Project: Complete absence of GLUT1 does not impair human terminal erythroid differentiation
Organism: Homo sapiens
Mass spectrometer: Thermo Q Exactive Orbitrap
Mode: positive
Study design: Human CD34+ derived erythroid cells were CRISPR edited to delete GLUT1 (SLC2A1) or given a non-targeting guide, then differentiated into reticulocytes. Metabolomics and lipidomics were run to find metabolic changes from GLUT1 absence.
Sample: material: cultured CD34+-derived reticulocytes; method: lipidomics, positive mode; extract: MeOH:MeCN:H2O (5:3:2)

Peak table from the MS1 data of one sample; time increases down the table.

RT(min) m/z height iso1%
4.27 183.1016 9.4e4 -
4.27 480.3222 5.7e4 -
4.27 151.0753 3.3e4 -
4.27 255.1226 3.0e4 -
4.27 183.1380 2.8e4 -
4.27 302.1961 2.6e4 -
4.27 231.1590 2.5e4 -
4.27 355.2845 2.3e4 -
4.29 197.1173 5.2e4 -
4.29 299.1493 2.9e4 -
4.29 211.0964 2.8e4 -
4.29 237.0406 2.8e4 -
4.29 172.0967 2.6e4 -
4.29 133.1012 2.3e4 -
4.29 401.1591 2.3e4 -
4.29 283.1749 2.3e4 -
4.29 498.2488 2.1e4 -
4.31 151.1117 3.5e4 -
4.31 159.1168 3.1e4 -
4.31 499.2457 3.0e4 -
4.31 307.1901 3.0e4 -
4.31 226.1800 2.9e4 -
4.31 506.0816 2.3e4 -
4.33 210.0841 6.0e4 -
4.33 177.1273 4.5e4 -
4.33 220.1695 4.1e4 -
4.33 251.0467 3.8e4 -
4.33 285.1695 3.7e4 -
4.33 505.1982 3.6e4 -
4.33 441.1886 3.5e4 -
4.33 257.1680 3.3e4 -
4.33 414.2696 2.9e4 -
4.33 222.1488 2.9e4 -
4.33 191.1429 2.3e4 -
4.33 135.1168 2.2e4 -
4.35 251.1277 1.5e5 -
4.35 397.1410 9.1e4 -
4.35 227.1277 6.9e4 -
4.35 198.1488 6.0e4 -
4.35 366.3729 4.8e4 -
4.35 181.1699 3.8e4 -
4.35 311.2943 3.7e4 -
4.35 292.1752 3.6e4 -
4.35 390.2120 3.2e4 -
4.35 299.1852 3.1e4 -
4.35 267.1953 2.9e4 -
4.35 271.1902 2.9e4 -
4.35 346.1858 2.9e4 -
4.35 416.1553 2.7e4 -
4.35 194.1539 2.6e4 -
4.38 179.1066 6.2e4 -
4.38 457.1984 5.9e4 -
4.38 182.1903 3.8e4 -
4.38 424.2179 2.8e4 -
4.38 327.1800 2.8e4 -
4.38 233.1536 2.7e4 -
4.40 253.1797 3.6e4 -
4.40 570.4561 2.6e4 -
4.42 202.0923 9.1e4 -
4.44 225.1961 8.9e4 -
4.44 252.0195 2.3e4 -
4.46 290.1597 1.1e5 -
4.46 167.1066 5.7e4 -
4.46 253.1434 4.1e4 -
4.46 218.0099 3.3e4 -
4.46 353.3412 3.1e4 -
4.46 281.1380 3.0e4 -
4.46 468.3897 2.9e4 -
4.46 320.1702 2.7e4 -
4.46 155.0702 2.6e4 -
4.48 169.0859 1.3e5 -
4.48 193.0064 1.2e5 -
4.48 228.0196 1.2e5 -
4.48 212.0372 1.1e5 -
4.48 209.2011 8.9e4 -
4.48 478.2805 8.4e4 31
4.48 288.0658 7.9e4 -
4.48 419.2259 7.4e4 -
4.48 211.1328 6.6e4 -
4.48 262.1498 5.5e4 -
4.48 231.0682 5.5e4 -
4.48 230.0238 4.7e4 -
4.48 376.2315 4.5e4 -
4.48 181.0859 4.2e4 -
4.48 392.2279 4.0e4 -
4.48 538.3166 3.8e4 -
4.48 304.1753 3.7e4 -
4.48 295.1903 3.5e4 -
4.48 200.1281 3.2e4 -
4.48 394.2434 3.2e4 -
4.48 195.1856 2.8e4 -
4.48 502.2352 2.7e4 -
4.48 430.2432 2.7e4 -
4.48 464.9525 2.7e4 -
4.48 265.2161 2.7e4 -
4.48 252.1311 2.5e4 -
4.48 314.1466 2.5e4 -
4.48 173.1172 2.5e4 -
4.48 255.1033 2.5e4 -
4.48 212.1644 2.4e4 -
4.48 313.2371 2.3e4 -
4.48 172.9756 2.3e4 -
4.48 172.0968 2.3e4 -
4.51 190.1074 5.3e4 -
4.51 348.2014 4.8e4 -
4.51 170.1650 4.6e4 -
4.51 225.1484 4.3e4 -
4.51 311.1851 3.8e4 -
4.51 404.2276 3.1e4 -
4.51 306.1546 3.0e4 -
4.51 163.1480 2.8e4 -
4.51 250.1437 2.6e4 -
4.51 316.2118 2.5e4 -
4.51 424.3630 2.5e4 -
4.51 240.1229 2.3e4 -
4.51 155.0468 2.3e4 -
4.51 219.0073 2.2e4 -
4.53 163.0753 6.4e4 -
4.53 720.4095 4.7e4 -
4.53 271.1539 3.7e4 -
4.53 245.1380 2.5e4 -
4.53 358.2200 2.4e4 -
4.55 237.1485 4.0e4 -
4.55 420.3186 4.0e4 -
4.55 323.1850 3.3e4 -
4.55 243.1590 2.8e4 -
4.55 321.2057 2.6e4 -
4.55 241.1069 2.5e4 -
4.55 236.1643 2.3e4 -
4.57 137.0961 7.4e4 -
4.57 265.1433 6.8e4 -
4.57 199.0964 4.0e4 -
4.57 276.1442 3.4e4 -
4.57 546.3995 2.5e4 -
4.57 207.1015 2.1e4 -
4.59 313.1432 1.1e5 -
4.59 223.1328 4.8e4 -
4.59 177.0910 3.0e4 -
4.59 315.1802 2.9e4 -
4.59 530.9814 2.9e4 -
4.59 285.2058 2.6e4 -
4.59 282.1699 2.6e4 -
4.59 204.1134 2.4e4 -
4.59 239.2005 2.4e4 -
4.59 165.1274 2.3e4 -
4.61 248.0505 4.8e4 -
4.61 269.1382 3.7e4 -
4.61 186.1124 3.4e4 -
4.61 374.2171 3.1e4 -
4.61 245.0562 2.8e4 -
4.61 332.2065 2.5e4 -
4.64 196.1332 4.3e4 -
4.64 339.2893 3.4e4 -
4.64 257.2109 2.8e4 -
4.64 151.0965 2.7e4 -
4.64 367.2113 2.4e4 -
4.64 259.1903 2.3e4 -
4.64 309.2268 2.3e4 -
4.66 208.1179 6.6e4 -
4.66 195.1017 4.4e4 -
4.66 436.3414 3.7e4 -
4.66 147.1167 2.3e4 -
4.66 383.2209 2.2e4 -
4.68 505.0826 2.7e4 -
4.68 313.2371 2.0e4 -
4.70 642.3420 8.1e4 -
4.70 318.1910 5.0e4 -
4.70 336.2014 4.8e4 -
4.70 239.1641 3.4e4 -
4.70 169.1223 3.4e4 -
4.70 332.1701 3.2e4 -
4.70 180.1383 2.3e4 -
4.70 288.1805 2.2e4 -
4.72 469.0921 5.8e4 -
4.72 255.1590 4.6e4 -
4.72 221.1172 4.4e4 -
4.72 269.1746 4.1e4 -
4.72 171.0651 3.2e4 -
4.72 295.1538 3.0e4 -
4.72 216.1231 2.8e4 -
4.72 394.1953 2.6e4 -
4.72 316.1754 2.5e4 -
4.72 270.1700 2.2e4 -
4.74 256.1840 8.9e4 -
4.74 239.2247 8.3e4 -
4.74 678.3631 6.3e4 49
4.74 435.1417 5.0e4 -
4.74 470.0901 4.5e4 -
4.74 471.0881 4.0e4 -
4.74 519.3434 2.8e4 -
4.74 752.4001 2.7e4 -
4.74 153.0546 2.7e4 -
4.77 211.1934 1.2e5 -
4.77 180.1019 9.9e4 -
4.77 153.0909 7.5e4 -
4.77 227.2062 5.0e4 -
4.77 451.1191 4.8e4 -
4.77 326.3779 4.7e4 -
4.77 304.2998 4.6e4 -
4.77 213.1905 4.0e4 -
4.77 277.2848 3.9e4 -
4.77 164.0918 3.0e4 -
4.79 200.0958 1.5e5 -
4.79 206.9920 1.4e5 -
4.79 279.1480 1.4e5 -
4.79 217.1113 1.3e5 -
4.79 226.0228 1.3e5 -
4.79 219.1268 1.3e5 -
4.79 158.9725 1.2e5 -
4.79 159.0328 1.2e5 -
4.79 263.1601 1.1e5 -
4.79 239.1061 1.1e5 -
4.79 179.0477 9.9e4 -
4.79 211.0124 9.7e4 -
4.79 205.1105 9.5e4 -
4.79 260.1538 8.8e4 -
4.79 217.0117 8.2e4 -
4.79 255.1034 7.6e4 -
4.79 216.9813 7.3e4 -
4.79 263.0916 6.9e4 -
4.79 236.0121 6.9e4 -
4.79 186.0795 6.9e4 -
4.79 175.0642 6.8e4 -
4.79 279.1844 6.4e4 -
4.79 175.9547 5.8e4 -
4.79 241.0860 5.6e4 -
4.79 172.9757 5.4e4 -
4.79 204.1131 4.9e4 -
4.79 166.0863 4.8e4 -
4.79 222.0648 4.6e4 -
4.79 236.0425 4.5e4 -
4.79 244.0605 4.5e4 -
4.79 185.0808 4.2e4 -
4.79 176.9831 3.7e4 -
4.79 144.9835 2.5e4 -
4.81 216.0279 1.6e5 -
4.81 216.0530 1.4e5 -
4.81 182.0222 1.4e5 -
4.81 221.2224 1.4e5 -
4.81 160.0065 1.3e5 -
4.81 202.9942 1.1e5 -
4.81 193.1912 9.9e4 -
4.81 142.9912 8.5e4 -
4.81 159.9700 8.4e4 -
4.81 143.9809 8.4e4 -
4.81 365.1056 7.8e4 -
4.81 237.0632 7.7e4 -
4.81 175.9853 7.7e4 -
4.81 127.1231 7.3e4 -
4.81 216.0167 7.0e4 -
4.81 368.4252 6.6e4 -
4.81 176.9967 6.4e4 -
4.81 380.1831 5.5e4 -
4.81 398.1937 4.9e4 -
4.81 327.2717 2.5e4 -
4.83 280.9542 8.8e4 -
4.83 188.2122 6.9e4 -
4.83 257.2335 6.4e4 -
4.83 202.2277 6.3e4 -
4.83 254.2340 4.2e4 -
4.83 281.9518 4.2e4 -
4.83 616.1768 3.6e4 -
4.85 231.2180 1.2e5 -
4.85 249.2050 8.7e4 -
4.85 458.4064 5.7e4 -
4.85 213.2074 5.4e4 -
4.85 362.9571 3.9e4 -
4.85 377.2762 3.5e4 -
4.85 305.1572 2.1e4 -
4.87 186.9954 1.4e5 -
4.87 226.9879 4.8e4 -
4.87 205.0650 4.8e4 -
4.87 473.2844 1.6e4 -
